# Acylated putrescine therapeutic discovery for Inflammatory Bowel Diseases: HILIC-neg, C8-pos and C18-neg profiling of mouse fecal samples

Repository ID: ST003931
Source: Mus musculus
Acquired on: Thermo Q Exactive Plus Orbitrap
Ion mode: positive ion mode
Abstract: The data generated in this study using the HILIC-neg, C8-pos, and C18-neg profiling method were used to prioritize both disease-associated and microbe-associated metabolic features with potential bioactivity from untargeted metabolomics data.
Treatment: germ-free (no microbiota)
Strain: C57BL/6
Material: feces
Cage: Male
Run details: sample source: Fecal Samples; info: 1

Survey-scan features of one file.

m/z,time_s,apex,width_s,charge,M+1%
675.591,624,1.8e5,6,1,50
741.617,626,2.3e5,4,1,60
637.613,627,8.5e5,4,1,50
654.640,627,4.1e5,4,1,52
668.656,627,2.7e5,5,1,53
688.658,628,3.4e5,4,1,45
619.602,628,2.9e5,4,1,44
888.766,628,1.2e6,6,1,60
666.676,628,4.6e5,4,1,51
576.551,628,7.9e5,4,1,51
567.490,628,7.1e5,5,1,44
603.569,628,3.4e5,6,1,38
835.600,628,2.9e5,3,1,61
395.368,628,2.0e5,5,-,-
736.644,628,1.9e5,3,1,47
828.687,629,3.2e5,4,1,68
581.587,629,2.3e5,6,1,41
853.727,629,2.1e5,5,1,57
664.660,630,9.9e5,4,1,46
686.643,630,4.1e5,4,1,45
662.624,631,3.2e5,4,1,68
667.579,631,2.6e5,3,1,46
612.594,631,2.4e5,4,1,41
892.709,632,2.9e5,5,-,-
678.676,632,4.0e5,5,-,-
700.659,632,4.5e5,6,1,46
891.706,632,5.0e5,5,-,-
617.548,632,1.8e5,5,-,-
886.750,633,6.8e5,5,1,59
679.680,633,2.0e5,5,-,-
920.740,634,4.9e5,7,-,-
550.556,635,2.4e5,5,1,50
865.690,635,1.8e5,4,1,55
919.737,636,7.3e5,7,-,-
914.782,636,4.7e5,8,1,62
705.616,636,2.9e5,4,1,52
629.585,636,2.8e5,6,1,49
829.706,636,2.1e5,3,1,68
607.603,636,1.8e5,6,-,-
869.723,636,5.8e5,4,1,59
864.767,636,3.9e5,4,1,69
409.383,637,1.9e5,10,1,35
581.527,637,1.8e5,4,1,50
712.644,637,2.7e5,7,-,-
576.572,637,2.1e5,4,1,35
680.692,638,7.5e5,4,-,-
702.674,638,6.0e5,4,1,53
754.650,639,9.4e5,4,1,55
759.605,639,8.3e5,4,1,64
681.695,639,3.9e5,4,-,-
775.579,639,2.5e5,4,1,53
857.585,639,1.8e5,3,1,73
841.611,639,8.1e5,4,1,59
836.656,639,5.8e5,3,1,59
819.629,639,3.6e5,4,1,61
830.658,639,2.3e5,4,-,-
850.671,639,2.1e5,4,1,62
832.241,640,8.0e5,4,1,82
831.665,640,3.2e5,4,1,55
595.603,640,2.1e5,5,1,46
617.585,640,2.9e5,5,1,47
862.751,641,2.4e5,3,1,48
727.623,641,3.1e5,3,1,51
722.667,641,1.9e5,4,1,62
700.659,641,5.6e5,4,1,50
890.782,642,4.7e5,5,1,62
895.737,642,7.2e5,5,1,64
551.425,644,5.2e5,6,1,43
912.766,645,7.3e5,4,1,63
917.722,645,6.0e5,4,1,65
864.741,645,2.4e5,4,1,70
661.611,645,8.6e5,4,1,48
639.629,645,4.9e5,4,1,45
621.618,646,2.6e5,5,-,-
826.672,646,6.9e5,4,1,65
833.585,646,5.1e5,4,1,63
643.601,647,2.0e5,7,-,-
531.512,648,1.8e5,5,-,-
921.753,649,2.7e5,9,1,57
687.627,650,1.1e6,5,-,-
665.645,651,4.9e5,5,1,46
682.672,651,2.9e5,5,1,46
787.603,651,3.2e5,3,1,59
696.688,651,2.1e5,5,1,58
397.383,651,1.9e5,8,1,36
782.645,651,3.9e5,4,1,64
715.600,651,2.3e5,9,1,61
688.637,653,9.5e5,6,1,54
771.606,653,2.6e5,4,-,-
766.651,653,2.5e5,4,1,59
888.766,653,4.2e5,4,1,63
893.721,653,3.7e5,5,1,69
693.595,653,2.7e5,4,1,48
631.601,653,2.6e5,6,1,47
840.742,654,2.9e5,5,1,58
713.642,654,2.9e5,4,1,45
745.632,658,4.3e5,4,1,51
627.512,658,3.1e5,3,1,41
773.621,659,8.7e5,3,1,52
768.666,659,7.6e5,4,1,57
740.677,659,7.3e5,4,1,56
367.336,659,4.4e5,4,1,26
789.595,659,2.5e5,3,1,51
919.737,659,2.9e5,3,1,60
914.781,659,3.5e5,4,1,65
716.671,660,1.2e6,4,1,57
721.626,660,7.5e5,4,1,52
857.584,660,3.8e5,5,1,53
730.683,660,1.8e5,3,1,51
833.584,661,1.1e6,4,1,59
854.681,661,3.2e5,4,1,54
836.655,661,1.1e6,5,1,61
842.614,661,1.0e6,6,1,31
718.680,661,2.5e5,4,1,39
840.603,662,3.4e5,6,-,-
850.671,662,2.4e5,5,-,-
399.251,662,2.1e5,199,-,-
425.305,662,1.9e5,5,-,-
853.682,662,3.3e5,3,-,-
906.755,663,2.8e5,3,1,70
913.668,663,3.1e5,4,1,68
645.616,664,1.8e5,6,-,-
252.046,666,2.5e5,133,-,-
887.690,667,2.9e5,3,1,55
882.735,667,2.4e5,3,1,67
754.692,667,2.0e5,7,1,57
689.643,668,7.4e5,4,1,49
667.660,668,3.9e5,4,1,50
711.606,668,3.9e5,5,1,58
409.383,668,3.7e5,16,1,36
649.650,669,1.8e5,5,1,56
741.616,669,2.4e5,5,1,59
409.312,671,1.9e5,127,-,-
873.695,671,7.8e5,4,-,-
361.327,671,7.2e5,127,-,-
716.662,671,3.4e5,4,1,25
413.266,671,1.9e5,126,-,-
889.669,671,1.8e5,3,1,58
868.740,671,9.1e5,4,1,64
906.261,671,5.8e5,4,1,88
356.352,671,2.0e5,56,-,-
715.658,672,6.2e5,4,-,-
874.699,672,4.9e5,4,-,-
693.676,672,3.0e5,3,1,44
280.188,672,2.8e5,127,1,15
282.204,672,2.7e5,40,1,15
306.277,672,6.2e5,127,-,-
710.703,672,2.2e5,5,-,-
369.352,675,3.9e5,4,-,-
629.527,675,2.2e5,4,1,53
302.305,675,2.1e5,44,-,-
330.337,675,6.6e5,63,-,-
829.709,677,2.1e5,3,1,71
822.713,677,2.1e5,4,-,-
768.708,678,8.2e5,5,-,-
414.321,678,1.8e5,41,-,-
857.744,678,2.0e5,3,-,-
769.711,678,4.1e5,6,-,-
849.695,679,4.6e5,4,1,62
856.740,679,3.1e5,4,-,-
861.695,679,2.3e5,4,1,70
844.740,679,6.6e5,4,1,58
773.663,679,4.0e5,6,1,45
882.755,680,2.4e5,4,1,71
887.711,680,2.2e5,3,1,61
842.703,680,2.1e5,4,1,70
847.658,681,2.9e5,3,1,55
711.605,683,8.8e5,3,1,54
794.724,683,2.0e5,5,-,-
720.665,683,2.6e5,3,1,49
885.675,683,1.8e5,4,1,74
880.718,684,2.7e5,3,1,59
409.383,684,6.2e5,5,1,33
324.893,684,2.2e5,256,-,-
833.642,685,1.9e5,3,1,65
771.605,685,1.0e6,3,1,59
780.666,685,2.5e5,3,1,76
787.679,686,3.2e5,4,1,57
782.723,686,6.3e5,5,1,62
820.739,687,3.7e5,4,1,67
863.711,687,2.7e5,2,1,57
832.740,687,1.8e5,3,1,57
858.755,687,6.6e5,4,1,63
289.293,688,7.4e5,293,-,-
784.732,688,3.2e5,6,1,61
905.737,688,2.1e5,5,-,-
939.796,688,2.0e5,5,-,-
937.796,688,3.0e5,4,-,-
897.700,688,3.0e5,4,-,-
880.749,688,2.5e5,3,-,-
599.503,688,2.2e5,3,1,51
695.690,689,2.5e5,4,1,56
978.848,689,1.8e5,3,1,54
879.744,689,3.9e5,3,-,-
963.696,690,2.6e5,4,1,58
304.285,690,4.8e5,247,1,20
938.794,690,3.7e5,5,-,-
372.347,690,2.3e5,278,-,-
919.704,690,8.6e5,6,1,34
228.933,690,3.5e5,252,-,-
